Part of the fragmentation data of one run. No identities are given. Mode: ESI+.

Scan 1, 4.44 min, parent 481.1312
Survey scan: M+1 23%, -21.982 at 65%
picco 399.1376: 999
picco 481.1282: 545
picco 256.9757: 423
picco 398.9916: 192
picco 421.0728: 192
picco 180.9874: 128
picco 252.0656: 128
picco 338.9837: 128
picco 417.1427: 128
picco 150.0526: 64
picco 204.8689: 64
picco 240.9957: 64
picco 258.9937: 64
picco 266.0135: 64
picco 274.9814: 64
picco 280.9797: 64
picco 286.0413: 64
picco 323.1412: 64
picco 328.0557: 64
picco 331.9951: 64
picco 333.0791: 64
picco 338.0400: 64
picco 341.0829: 64
picco 343.3629: 64
picco 346.0504: 64
picco 350.0251: 64
picco 378.1225: 64
picco 379.9995: 64
picco 386.0035: 64
picco 423.1315: 64
picco 325.9997: 55
picco 346.9948: 55
picco 349.0687: 55
picco 350.2749: 55
picco 351.9998: 55
picco 352.7544: 55

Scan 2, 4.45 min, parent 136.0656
picco 119.0372: 999
picco 92.0288: 212
picco 91.0606: 127
picco 109.0546: 127
picco 94.0486: 85
picco 44.0521: 42
picco 46.0566: 42
picco 65.0108: 42
picco 67.0331: 42
picco 76.0410: 42
picco 82.0461: 42
picco 43.0514: 36
picco 47.0769: 36
picco 49.9387: 36
picco 53.9985: 36
picco 55.0330: 36
picco 57.9363: 36
picco 58.0798: 36
picco 60.0269: 36
picco 63.0061: 36
picco 68.8960: 36
picco 69.9957: 36
picco 73.0033: 36
picco 73.9308: 36
picco 77.0381: 36
picco 77.9809: 36
picco 78.9644: 36
picco 81.0372: 36
picco 94.9393: 36
picco 95.0612: 36
picco 100.0721: 36
picco 110.8835: 36
picco 111.9293: 36
picco 123.0385: 36
picco 131.9182: 36

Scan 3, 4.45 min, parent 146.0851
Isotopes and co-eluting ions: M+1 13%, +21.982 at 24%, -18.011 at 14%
picco 86.0606: 999
picco 69.0337: 90
picco 43.0191: 71
picco 87.0464: 67
picco 44.0130: 35

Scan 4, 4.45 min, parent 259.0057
picco 98.9785: 999
picco 86.0632: 701
picco 99.9821: 344
picco 100.9837: 229
picco 112.9247: 229
picco 172.9414: 229
picco 69.0337: 115
picco 71.9540: 115
picco 141.0488: 115
picco 154.9343: 115
picco 178.0424: 115
picco 196.9530: 115
picco 171.7919: 98
picco 172.0960: 98
picco 173.9501: 98
picco 174.8428: 98
picco 174.9487: 98
picco 179.1110: 98
picco 179.9961: 98
picco 182.1975: 98
picco 186.0285: 98
picco 187.9753: 98
picco 192.0648: 98
picco 192.9383: 98
picco 193.8178: 98
picco 194.8777: 98
picco 195.9110: 98
picco 200.9711: 98
picco 201.9705: 98
picco 211.9800: 98
picco 213.8563: 98
picco 214.9634: 98
picco 217.0765: 98
picco 222.7472: 98
picco 227.9878: 98
picco 230.0849: 98

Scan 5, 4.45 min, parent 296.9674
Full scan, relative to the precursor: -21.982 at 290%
picco 214.9593: 999
picco 196.9490: 377
picco 154.9343: 226
picco 120.0837: 151
picco 172.9525: 151
picco 174.0465: 151
picco 238.0724: 151
picco 95.0543: 75
picco 98.9757: 75
picco 111.0049: 75
picco 121.1131: 75
picco 149.0300: 75
picco 152.0544: 75
picco 166.0567: 75
picco 187.0650: 75
picco 227.9899: 75
picco 232.9653: 75
picco 234.1229: 75
picco 196.0231: 65
picco 197.0694: 65
picco 198.1737: 65
picco 198.9758: 65
picco 199.1324: 65
picco 203.0885: 65
picco 205.7771: 65
picco 210.0304: 65
picco 211.0541: 65
picco 220.1914: 65
picco 220.7465: 65
picco 221.1685: 65
picco 223.0220: 65
picco 232.2772: 65
picco 237.1236: 65
picco 242.1775: 65
picco 265.0265: 65
picco 265.3011: 65

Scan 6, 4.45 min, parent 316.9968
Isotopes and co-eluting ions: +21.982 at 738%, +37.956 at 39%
picco 98.9771: 999
picco 256.9712: 779
picco 147.0823: 241
picco 170.0574: 120
picco 200.1392: 120
picco 214.9655: 120
picco 229.0947: 120
picco 86.1036: 60
picco 91.0513: 60
picco 119.0893: 60
picco 135.9074: 60
picco 141.9934: 60
picco 152.0388: 60
picco 154.9378: 60
picco 172.9488: 60
picco 186.0208: 60
picco 196.9609: 60
picco 199.1939: 60
picco 202.0264: 60
picco 230.0081: 60
picco 241.0001: 60
picco 274.9954: 60
picco 208.0351: 52
picco 209.0356: 52
picco 210.9663: 52
picco 212.9715: 52
picco 214.0043: 52
picco 215.2376: 52
picco 217.7977: 52
picco 218.1151: 52
picco 220.1706: 52
picco 221.2249: 52
picco 223.0577: 52
picco 223.8308: 52
picco 227.9517: 52
picco 228.1215: 52

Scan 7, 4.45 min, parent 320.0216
picco 86.0971: 999
picco 256.9780: 999
picco 98.9743: 749
picco 114.0565: 749
picco 70.0651: 500
picco 72.0804: 500
picco 74.9335: 500
picco 81.9990: 500
picco 127.0917: 500
picco 132.1055: 500
picco 154.9343: 500
picco 188.0157: 500
picco 189.0133: 500
picco 191.9947: 500
picco 207.0390: 500
picco 242.9435: 500
picco 276.9869: 500
picco 286.0413: 500
picco 83.9756: 250
picco 110.9827: 250
picco 121.9078: 250
picco 151.0493: 250
picco 154.0173: 250
picco 155.0883: 250
picco 158.9997: 250
picco 170.0519: 250
picco 173.1059: 250
picco 176.0696: 250
picco 180.0300: 250
picco 190.9931: 250
picco 200.0239: 250
picco 204.0409: 250
picco 214.9614: 250
picco 218.0155: 250
picco 237.0284: 250
picco 240.9914: 250

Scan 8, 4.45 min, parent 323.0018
picco 240.9957: 999
picco 98.9757: 513
picco 259.0118: 59

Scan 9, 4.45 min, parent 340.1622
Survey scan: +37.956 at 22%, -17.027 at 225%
picco 257.9747: 999
picco 240.9979: 918
picco 256.9735: 910
picco 98.9771: 407
picco 136.0631: 407
picco 147.0789: 407
picco 120.0852: 326
picco 129.0670: 244
picco 60.0476: 163
picco 102.0585: 163
picco 166.0929: 163
picco 214.9614: 163
picco 253.1333: 163
picco 84.0478: 81
picco 86.1088: 81
picco 87.0569: 81
picco 89.1145: 81
picco 99.9877: 81
picco 101.0699: 81
picco 154.9395: 81
picco 167.0724: 81
picco 189.1119: 81
picco 198.9679: 81
picco 199.9682: 81
picco 207.0087: 81
picco 207.9763: 81
picco 217.1117: 81
picco 235.1045: 81
picco 236.9354: 81
picco 259.0028: 81
picco 270.9691: 81
picco 274.9814: 81
picco 281.0528: 81
picco 285.9937: 81
picco 320.0790: 81
picco 322.1188: 81

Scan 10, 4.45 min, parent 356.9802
picco 98.9743: 999
picco 214.9676: 999
picco 256.9690: 999
picco 86.0958: 666
picco 179.9904: 666
picco 196.0113: 666
picco 196.9490: 666
picco 257.9815: 666
picco 272.0273: 666
picco 296.9558: 666
picco 339.1080: 666
picco 60.9592: 333
picco 70.0628: 333
picco 120.0837: 333
picco 147.0772: 333
picco 170.9070: 333
picco 182.9989: 333
picco 184.9795: 333
picco 197.9562: 333
picco 210.0100: 333
picco 225.0604: 333
picco 225.9996: 333
picco 241.0023: 333
picco 243.9983: 333
picco 254.0105: 333
picco 256.0124: 333
picco 273.8941: 333
picco 274.9185: 333
picco 275.9844: 333
picco 297.9544: 333
picco 316.0687: 333
picco 321.0679: 333
picco 328.0506: 333
picco 349.1659: 333
picco 238.2134: 285
picco 239.0840: 285

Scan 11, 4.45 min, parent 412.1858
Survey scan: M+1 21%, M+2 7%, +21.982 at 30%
picco 286.0365: 999
picco 182.0837: 422
picco 60.0454: 118
picco 223.1102: 118
picco 330.0595: 118
picco 169.0637: 89
picco 239.9997: 89
picco 269.1330: 89
picco 288.1415: 89
picco 334.1649: 89
picco 371.0506: 89
picco 74.0626: 59
picco 126.0529: 59
picco 136.0811: 59
picco 144.0675: 59
picco 165.0639: 59
picco 167.0887: 59
picco 213.0945: 59
picco 268.0321: 59

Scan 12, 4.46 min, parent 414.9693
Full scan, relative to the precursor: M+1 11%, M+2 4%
picco 256.9735: 999
picco 274.9790: 125
picco 270.0653: 69
picco 286.0413: 69
picco 312.0688: 69
picco 314.0805: 69
picco 98.9771: 52
picco 357.1177: 52
picco 70.0651: 34
picco 86.0984: 34
picco 169.1368: 34
picco 182.0913: 34
picco 283.9890: 34
picco 329.1129: 34
picco 338.1149: 34

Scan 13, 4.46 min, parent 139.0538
picco 93.0468: 999
picco 121.0451: 577
picco 56.9670: 559
picco 68.0529: 219
picco 95.0599: 219
picco 66.0358: 165
picco 97.0405: 110
picco 58.0530: 55
picco 94.0582: 55
picco 96.0779: 55
picco 98.0788: 55
picco 139.0565: 55
picco 40.9630: 47
picco 44.0503: 47
picco 47.0259: 47
picco 50.0798: 47
picco 50.9197: 47
picco 53.9809: 47
picco 56.0521: 47
picco 62.9894: 47
picco 64.0850: 47
picco 69.0863: 47
picco 70.0710: 47
picco 73.9514: 47
picco 76.0520: 47
picco 76.8840: 47
picco 77.9809: 47
picco 79.0544: 47
picco 81.0448: 47
picco 81.9278: 47
picco 86.0372: 47
picco 97.8715: 47
picco 101.0106: 47
picco 105.0287: 47
picco 107.0751: 47
picco 108.0181: 47

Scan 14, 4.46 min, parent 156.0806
picco 110.0726: 999
picco 56.9659: 431
picco 83.0664: 431
picco 93.0482: 345
picco 56.0511: 259
picco 91.0540: 259
picco 95.0667: 259
picco 66.0369: 172
picco 67.9822: 172
picco 72.9421: 172
picco 81.0448: 172
picco 82.0563: 172
picco 138.0622: 172
picco 142.9598: 172
picco 54.0336: 86
picco 55.9375: 86
picco 64.0242: 86
picco 70.9573: 86
picco 72.0852: 86
picco 85.0778: 86
picco 99.0918: 86
picco 111.0272: 86
picco 118.0702: 86
picco 119.0787: 86
picco 44.0522: 74
picco 45.0455: 74
picco 45.9651: 74
picco 54.9028: 74
picco 57.8979: 74
picco 58.9592: 74
picco 64.9734: 74
picco 66.9974: 74
picco 69.0478: 74
picco 70.0299: 74
picco 73.0477: 74
picco 79.9428: 74

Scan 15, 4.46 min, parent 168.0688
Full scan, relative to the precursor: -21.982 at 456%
picco 120.0837: 999
picco 122.0864: 403
picco 103.0562: 322
picco 84.9962: 242
picco 79.0569: 161
picco 85.9981: 161
picco 104.0573: 161
picco 105.0661: 161
picco 110.0726: 161
picco 121.0838: 161
picco 150.0613: 161
picco 154.9466: 161
picco 56.9691: 81
picco 73.8753: 81
picco 81.0448: 81
picco 82.0525: 81
picco 93.0672: 81
picco 94.0663: 81
picco 95.0489: 81
picco 109.0635: 81
picco 113.0084: 81
picco 113.1175: 81
picco 114.0131: 81
picco 123.0433: 81
picco 127.0046: 81
picco 114.1227: 69
picco 115.9616: 69
picco 118.0732: 69
picco 118.9284: 69
picco 119.0403: 69
picco 125.1049: 69
picco 126.8463: 69
picco 128.9825: 69
picco 131.8440: 69
picco 132.1056: 69
picco 140.0609: 69

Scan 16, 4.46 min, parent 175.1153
picco 72.0816: 999
picco 55.0549: 298
picco 70.0652: 192
picco 57.0583: 48

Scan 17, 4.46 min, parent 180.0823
picco 56.9670: 999
picco 72.0828: 749
picco 45.0361: 500
picco 138.0639: 500
picco 55.0539: 250
picco 69.0501: 250
picco 70.0663: 250
picco 71.0497: 250
picco 74.0844: 250
picco 96.0559: 250
picco 98.9827: 250
picco 110.9531: 250
picco 119.0511: 250
picco 162.0428: 250
picco 176.1890: 250
picco 113.1369: 214
picco 114.1392: 214
picco 118.9223: 214
picco 120.0837: 214
picco 121.0884: 214
picco 121.8691: 214
picco 124.1118: 214
picco 125.0452: 214
picco 126.0656: 214
picco 129.8539: 214
picco 130.0653: 214
picco 130.9033: 214
picco 131.0593: 214
picco 133.0149: 214
picco 133.9079: 214
picco 136.0632: 214
picco 137.1144: 214
picco 140.0093: 214
picco 144.8496: 214
picco 144.9511: 214
picco 145.1339: 214

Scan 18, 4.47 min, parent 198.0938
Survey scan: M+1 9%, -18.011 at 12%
picco 96.0573: 999
picco 138.0705: 858
picco 98.9771: 781
picco 110.0741: 77
picco 71.9540: 53
picco 54.9861: 31

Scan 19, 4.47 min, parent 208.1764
picco 138.0688: 999
picco 98.9771: 751
picco 193.1493: 595
picco 208.1751: 553
picco 96.0559: 448
picco 84.9962: 284
picco 113.0039: 284
picco 192.1487: 213
picco 56.9659: 142
picco 106.9661: 142
picco 110.0770: 142
picco 45.0332: 71
picco 54.9882: 71
picco 62.9894: 71
picco 71.9516: 71
picco 81.0499: 71
picco 83.9989: 71
picco 116.9869: 71
picco 120.0622: 71
picco 123.0697: 71
picco 126.0293: 71
picco 159.0140: 71
picco 162.1036: 71
picco 181.1123: 71
picco 184.0881: 71
picco 139.1161: 61
picco 140.0409: 61
picco 141.0122: 61
picco 141.8847: 61
picco 142.8338: 61
picco 144.8513: 61
picco 144.9901: 61
picco 147.0704: 61
picco 147.9700: 61
picco 149.0919: 61
picco 150.1370: 61

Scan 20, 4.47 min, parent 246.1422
picco 85.0312: 999
picco 60.0846: 154
picco 86.1011: 154
picco 198.9819: 154
picco 43.0192: 103
picco 69.0723: 103
picco 98.9799: 103
picco 102.9692: 103
picco 129.0799: 103
picco 152.0389: 103
picco 162.1161: 103
picco 166.0857: 103
picco 208.1873: 103
picco 57.0360: 51
picco 63.0318: 51
picco 67.9846: 51
picco 82.0016: 51
picco 87.0452: 51
picco 97.9925: 51
picco 101.0078: 51
picco 102.0188: 51
picco 103.9727: 51
picco 110.0254: 51
picco 113.0114: 51
picco 126.0277: 51
picco 136.0697: 51
picco 141.1057: 51
picco 143.0135: 51
picco 144.1081: 51
picco 145.0561: 51
picco 146.9307: 51
picco 148.0247: 51
picco 153.8639: 51
picco 154.9414: 51
picco 160.0364: 51
picco 170.0300: 51

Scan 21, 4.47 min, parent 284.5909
picco 98.9771: 999
picco 56.9702: 500
picco 85.0351: 500
picco 114.9574: 500
picco 136.0648: 500
picco 152.0563: 500
picco 198.9620: 500
picco 214.9574: 500
picco 73.9272: 250
picco 86.1024: 250
picco 101.8584: 250
picco 135.0340: 250
picco 153.0700: 250
picco 155.0341: 250
picco 158.1610: 250
picco 158.9644: 250
picco 170.0557: 250
picco 194.0077: 250
picco 199.9823: 250
picco 225.1006: 250
picco 226.0187: 250
picco 238.8343: 250
picco 257.9749: 250
picco 268.0208: 250
picco 172.0850: 214
picco 178.1607: 214
picco 178.8047: 214
picco 179.0566: 214
picco 180.1245: 214
picco 180.8457: 214
picco 188.9709: 214
picco 191.1486: 214
picco 193.1708: 214
picco 196.9353: 214
picco 198.1620: 214
picco 200.9533: 214

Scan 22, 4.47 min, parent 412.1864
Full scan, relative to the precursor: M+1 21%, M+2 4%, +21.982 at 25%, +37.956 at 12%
picco 182.0838: 999
picco 286.0343: 875
picco 136.0779: 518
picco 269.1194: 300
picco 223.1124: 225
picco 60.0443: 203
picco 334.1574: 203
picco 74.0602: 162
picco 165.0622: 162
picco 169.0693: 162
picco 213.0947: 162
picco 330.0571: 162
picco 116.0706: 122
picco 126.0577: 122
picco 251.1072: 122
picco 313.0703: 122
picco 371.0589: 122
picco 376.1604: 122
picco 185.1039: 81
picco 188.0814: 81
picco 254.0398: 81
picco 268.0392: 81
picco 304.1432: 81
picco 329.0545: 81
picco 352.0634: 81
picco 384.7816: 81
picco 133.1609: 41
picco 156.9544: 41
picco 161.0907: 41
picco 166.0857: 41
picco 178.0894: 41
picco 184.9491: 41
picco 193.9979: 41
picco 199.9445: 41
picco 203.0926: 41
picco 215.9599: 41

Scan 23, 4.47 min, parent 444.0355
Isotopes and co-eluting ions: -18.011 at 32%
picco 362.0374: 999
picco 286.0580: 799
picco 312.9336: 599
picco 384.1450: 599
picco 182.0838: 400
picco 256.9714: 400
picco 260.9585: 400
picco 270.9230: 400
picco 313.0678: 400
picco 328.0533: 400
picco 334.1549: 400
picco 359.0966: 400
picco 403.1235: 400
picco 444.0361: 400
picco 91.0419: 200
picco 128.8963: 200
picco 140.0127: 200
picco 166.0839: 200
picco 196.9215: 200
picco 223.1229: 200
picco 242.1579: 200
picco 251.1050: 200
picco 269.1147: 200
picco 296.9463: 200
picco 304.0403: 200
picco 308.2352: 200
picco 314.9780: 200
picco 324.0869: 200
picco 330.9411: 200
picco 331.0894: 200
picco 341.1350: 200
picco 343.0168: 200
picco 358.9554: 200
picco 376.1631: 200
picco 381.9940: 200
picco 384.0128: 200

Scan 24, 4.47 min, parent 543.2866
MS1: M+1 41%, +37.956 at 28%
picco 269.1217: 999
picco 376.1631: 829
picco 350.1463: 413
picco 182.0838: 234
picco 213.0947: 234
picco 394.1753: 234
picco 60.0443: 117
picco 136.0779: 117
picco 223.1166: 117
picco 251.1161: 117
picco 325.0439: 117
picco 334.1549: 117
picco 132.1072: 59
picco 144.0726: 59
picco 165.0604: 59
picco 184.0709: 59
picco 231.0987: 59
picco 256.9759: 59
picco 260.9698: 59
picco 312.9162: 59
picco 331.0280: 59
picco 334.9852: 59
picco 344.2387: 59
picco 362.0374: 59
picco 366.1859: 59
picco 393.4753: 59
picco 402.3986: 59
picco 412.1749: 59
picco 436.9865: 59
picco 438.9659: 59
picco 456.9486: 59
picco 461.0767: 59
picco 469.0169: 59
picco 483.0323: 59
picco 502.0163: 59
picco 525.1146: 59

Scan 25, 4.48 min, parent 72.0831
picco 42.0339: 999
picco 47.7164: 999
picco 55.9553: 999
picco 72.0816: 999
picco 43.0440: 856
picco 44.9455: 856
picco 46.0556: 856
picco 56.9680: 856
picco 58.8858: 856
picco 59.5021: 856
picco 59.6355: 856
picco 59.8669: 856
picco 60.1162: 856
picco 61.6745: 856
picco 61.8214: 856
picco 62.1666: 856
picco 62.7876: 856
picco 63.5482: 856
picco 63.7882: 856
picco 64.4307: 856
picco 64.8884: 856
picco 65.2682: 856
picco 65.9467: 856
picco 66.0528: 856
picco 66.4383: 856
picco 66.8444: 856
picco 66.9559: 856

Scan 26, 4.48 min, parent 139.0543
picco 93.0481: 999
picco 56.9648: 568
picco 121.0434: 352
picco 66.0334: 243
picco 95.0625: 238
picco 68.0494: 68
picco 139.0530: 68
picco 81.0447: 45

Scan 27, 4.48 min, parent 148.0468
picco 74.0069: 999
picco 88.0418: 201
picco 102.0045: 201
picco 43.0200: 151
picco 45.0351: 151
picco 46.9969: 151
picco 70.0298: 151
picco 60.0802: 101
picco 93.0454: 101
picco 120.0189: 101
picco 47.9526: 50
picco 56.0510: 50
picco 56.9691: 50
picco 64.9212: 50
picco 66.0220: 50
picco 84.0864: 50
picco 41.0394: 43
picco 55.0434: 43
picco 58.0658: 43
picco 58.9516: 43
picco 60.8934: 43
picco 62.9302: 43
picco 64.0500: 43
picco 65.9067: 43
picco 98.0007: 43
picco 98.9658: 43
picco 99.0777: 43
picco 99.9469: 43
picco 103.0818: 43
picco 103.9683: 43
picco 104.9954: 43
picco 106.9063: 43
picco 114.1075: 43
picco 117.0446: 43
picco 118.0792: 43
picco 119.0586: 43

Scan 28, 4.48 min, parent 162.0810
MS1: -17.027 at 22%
picco 84.0464: 999
picco 56.0510: 366
picco 41.0385: 60
picco 99.0469: 36

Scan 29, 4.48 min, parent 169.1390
picco 134.0623: 999
picco 96.0461: 461
picco 169.1404: 205
picco 68.0506: 136
picco 79.0581: 136
picco 84.0490: 136
picco 94.0676: 136
picco 98.0494: 136
picco 152.0821: 136
picco 43.0182: 68
picco 44.0036: 68
picco 57.0741: 68
picco 81.0498: 68
picco 106.0696: 68
picco 109.0839: 68
picco 121.0898: 68
picco 122.0940: 68
picco 123.0774: 68
picco 124.0851: 68
picco 127.9518: 68
picco 137.0517: 68
picco 150.1489: 68
picco 45.0558: 58
picco 53.0505: 58
picco 54.9381: 58
picco 55.9574: 58
picco 59.0790: 58
picco 75.1027: 58
picco 77.0775: 58
picco 78.0094: 58
picco 121.8379: 58
picco 125.9361: 58
picco 126.0544: 58
picco 128.8356: 58
picco 129.0478: 58
picco 129.9835: 58

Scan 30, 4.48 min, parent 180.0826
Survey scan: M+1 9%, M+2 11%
picco 96.0544: 999
picco 56.9669: 984
picco 138.0703: 643
picco 45.0332: 321
picco 94.0649: 161
picco 97.9952: 161
picco 110.0636: 161
picco 120.0821: 161
picco 125.0293: 161
picco 134.0623: 161
picco 42.9555: 138
picco 46.0575: 138
picco 48.0763: 138
picco 50.0062: 138
picco 54.9871: 138
picco 58.9030: 138
picco 59.0088: 138
picco 60.9329: 138
picco 61.9043: 138
picco 63.8837: 138
picco 110.9219: 138
picco 112.9231: 138
picco 114.9271: 138
picco 115.8904: 138
picco 117.1008: 138
picco 119.0739: 138
picco 121.0280: 138
picco 121.1316: 138
picco 121.9170: 138
picco 122.8592: 138
picco 124.0788: 138
picco 126.1507: 138
picco 134.9636: 138
picco 135.1106: 138
picco 137.1109: 138
picco 138.8857: 138

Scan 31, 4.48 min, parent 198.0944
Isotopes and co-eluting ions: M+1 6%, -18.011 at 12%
picco 138.0720: 999
picco 96.0571: 994
picco 98.9784: 330
picco 110.0740: 84
picco 120.0590: 42
picco 156.0821: 38

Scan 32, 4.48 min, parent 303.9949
picco 96.0585: 999
picco 138.0703: 836
picco 98.9784: 554
picco 69.0501: 68
picco 86.0984: 68
picco 104.9940: 68
picco 110.0740: 68
picco 154.9429: 68
picco 161.8137: 68
picco 204.0348: 68
picco 268.0389: 68
picco 54.9829: 34
picco 107.1012: 34
picco 112.9216: 34
picco 116.9777: 34
picco 120.0590: 34
picco 130.9386: 34
picco 142.0051: 34
picco 155.0777: 34
picco 156.0189: 34
picco 156.9577: 34
picco 173.0337: 34
picco 186.0303: 34
picco 190.9114: 34
picco 200.9411: 34
picco 202.9442: 34
picco 214.9489: 34
picco 218.9647: 34
picco 230.0421: 34
picco 240.0780: 34
picco 258.1574: 34
picco 279.1709: 34
picco 286.1718: 34

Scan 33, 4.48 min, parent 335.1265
picco 204.0388: 999
picco 289.1155: 940
picco 128.0583: 515
picco 160.0505: 208
picco 174.0668: 208
picco 176.0434: 207
picco 56.9648: 166
picco 147.0140: 166
picco 67.9799: 125
picco 145.0000: 125
picco 159.0989: 125
picco 186.0303: 125
picco 91.0539: 83
picco 98.0258: 83
picco 98.9784: 83
picco 100.0425: 83
picco 130.0684: 83
picco 160.9924: 83
picco 170.0592: 83
picco 172.0424: 83
picco 173.0522: 83
picco 189.0866: 83
picco 190.0193: 83
picco 216.0940: 83
picco 222.0575: 83
picco 243.1143: 83
picco 269.0291: 83
picco 283.1227: 83
picco 317.1338: 83
picco 78.0976: 42
picco 81.0485: 42
picco 86.0971: 42
picco 144.0151: 42
picco 146.0614: 42
picco 148.9939: 42
picco 157.0863: 42

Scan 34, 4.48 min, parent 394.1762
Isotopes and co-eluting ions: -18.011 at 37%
picco 236.0794: 999
picco 312.0712: 999
picco 335.1083: 999
picco 176.0751: 799
picco 204.0408: 599
picco 252.0588: 599
picco 289.1107: 599
picco 334.1494: 599
picco 86.0944: 400
picco 89.1224: 400
picco 128.0583: 400
picco 142.0369: 400
picco 170.0280: 400
picco 245.0640: 400
picco 56.9627: 200
picco 95.0502: 200
picco 120.0836: 200
picco 132.1071: 200
picco 139.0497: 200
picco 147.0822: 200
picco 160.0451: 200
picco 169.0783: 200
picco 174.0297: 200
picco 198.9876: 200
picco 200.1689: 200
picco 204.1814: 200
picco 205.0397: 200
picco 207.8364: 200
picco 237.0802: 200
picco 243.0771: 200
picco 249.0246: 200
picco 255.8864: 200
picco 291.7500: 200
picco 292.9924: 200
picco 301.1089: 200
picco 316.1035: 200

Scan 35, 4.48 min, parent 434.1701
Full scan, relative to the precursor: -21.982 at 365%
picco 271.1031: 999
picco 303.1364: 599
picco 256.9711: 400
picco 287.0403: 400
picco 291.1046: 400
picco 50.9808: 200
picco 86.0984: 200
picco 147.1112: 200
picco 157.1655: 200
picco 176.0769: 200
picco 194.0349: 200
picco 196.9430: 200
picco 214.9551: 200
picco 228.0386: 200
picco 233.1582: 200
picco 243.0573: 200
picco 252.0543: 200
picco 253.0840: 200
picco 256.0572: 200
picco 270.0028: 200
picco 286.0173: 200
picco 286.8903: 200
picco 290.0123: 200
picco 310.2268: 200
picco 311.0814: 200
picco 312.0811: 200
picco 313.0725: 200
picco 314.0729: 200
picco 328.0428: 200
picco 330.9612: 200
picco 332.0179: 200
picco 333.0097: 200
picco 334.1211: 200
picco 338.0450: 200
picco 338.8620: 200
picco 359.3226: 200

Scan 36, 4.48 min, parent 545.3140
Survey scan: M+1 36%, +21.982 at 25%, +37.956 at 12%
picco 258.1168: 999
picco 238.2003: 461
picco 329.2096: 461
picco 357.1945: 461
picco 240.1106: 307
picco 308.1091: 307
picco 362.0423: 307
picco 504.0488: 307
picco 504.1750: 307
picco 114.0565: 154
picco 129.1005: 154
picco 130.1742: 154
picco 179.0526: 154
picco 184.0745: 154
picco 189.1292: 154
picco 204.8144: 154
picco 214.0885: 154
picco 244.1387: 154
picco 287.1783: 154
picco 332.0205: 154
picco 340.0219: 154
picco 346.0136: 154
picco 412.9795: 154
picco 414.1512: 154
picco 416.2360: 154
picco 417.4956: 154
picco 434.0473: 154
picco 457.9280: 154
picco 460.0356: 154
picco 484.9920: 154
picco 485.1034: 154
picco 486.0542: 154
picco 521.3496: 154
picco 394.0772: 132
picco 396.2003: 132
picco 396.9644: 132

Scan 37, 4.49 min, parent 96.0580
picco 41.0412: 999
picco 61.0547: 999
picco 43.0366: 856
picco 47.9604: 856
picco 51.0391: 856
picco 53.9313: 856
picco 54.0842: 856
picco 56.0016: 856
picco 62.9224: 856
picco 63.9365: 856
picco 66.0106: 856
picco 70.0157: 856
picco 74.0504: 856
picco 77.9821: 856
picco 80.0018: 856
picco 81.9569: 856
picco 82.9549: 856
picco 87.9561: 856
picco 89.1211: 856
picco 91.8926: 856
picco 92.0705: 856
picco 93.0711: 856

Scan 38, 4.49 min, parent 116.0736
picco 70.0651: 999
picco 72.0589: 500
picco 69.0524: 250
picco 74.0565: 250
picco 89.0176: 250
picco 43.0164: 214
picco 47.0143: 214
picco 47.9857: 214
picco 55.0298: 214
picco 55.9353: 214
picco 56.0468: 214
picco 61.9408: 214
picco 62.9168: 214
picco 66.0551: 214
picco 67.0906: 214
picco 71.0804: 214
picco 80.0496: 214
picco 83.9679: 214
picco 87.9403: 214
picco 90.1283: 214
picco 92.9830: 214
picco 96.9379: 214
picco 97.0417: 214
picco 97.9465: 214
picco 98.0703: 214
picco 99.9315: 214
picco 102.1280: 214
picco 103.0104: 214
picco 103.1189: 214
picco 113.1009: 214

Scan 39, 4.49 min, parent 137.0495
picco 93.0291: 999
picco 94.0730: 999
picco 119.0325: 999
picco 120.0467: 999
picco 42.0330: 500
picco 50.9247: 500
picco 53.0433: 500
picco 70.0674: 500
picco 73.9924: 500
picco 82.0384: 500
picco 92.0517: 500
picco 110.0179: 500
picco 40.9953: 428
picco 47.0615: 428
picco 49.9476: 428
picco 52.0460: 428
picco 56.9659: 428
picco 64.8839: 428
picco 66.9123: 428
picco 67.0284: 428
picco 68.0517: 428
picco 70.9490: 428
picco 78.0454: 428
picco 79.0018: 428
picco 80.1074: 428
picco 81.0106: 428
picco 90.1122: 428
picco 91.9020: 428
picco 92.8841: 428
picco 95.9387: 428
picco 96.0737: 428
picco 98.9868: 428
picco 100.0467: 428
picco 100.8919: 428
picco 102.0442: 428
picco 105.1366: 428

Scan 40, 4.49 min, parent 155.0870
picco 95.0611: 999
picco 56.9680: 666
picco 71.9420: 666
picco 109.0780: 666
picco 110.0902: 666
picco 155.0899: 666
picco 81.0434: 333
picco 82.0346: 333
picco 83.0496: 333
picco 85.0544: 333
picco 92.0570: 333
picco 95.9016: 333
picco 112.9261: 333
picco 120.0790: 333
picco 42.9998: 285
picco 51.0682: 285
picco 54.0594: 285
picco 54.9840: 285
picco 57.9695: 285
picco 60.9790: 285
picco 64.0264: 285
picco 65.9524: 285
picco 68.0587: 285
picco 69.9651: 285
picco 70.0674: 285
picco 72.9228: 285
picco 73.9126: 285
picco 74.9943: 285
picco 98.9770: 285
picco 104.8500: 285
picco 108.0135: 285
picco 110.9441: 285
picco 111.0922: 285
picco 113.9529: 285
picco 122.0319: 285
picco 127.0235: 285

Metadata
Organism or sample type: Homo sapiens
Acquired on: ABI Sciex 6600 TripleTOF
Study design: Untargeted metabolomics of MCF-7 breast cancer cells comparing control cells with YEATS4 knockdown cells. The study tests how this histone crotonylation reader affects fatty acid metabolism. Pooled QC samples were also run.
Strain: MCF-7
Material: breast cancer cells
Genotype: YEATS8 knockdown
Sample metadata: sample source: MCF-7 cell; chromatography: Reversed phase; ACQUITY UPLC BEH Amide (100 x 2.1mm,1.7um)
Title: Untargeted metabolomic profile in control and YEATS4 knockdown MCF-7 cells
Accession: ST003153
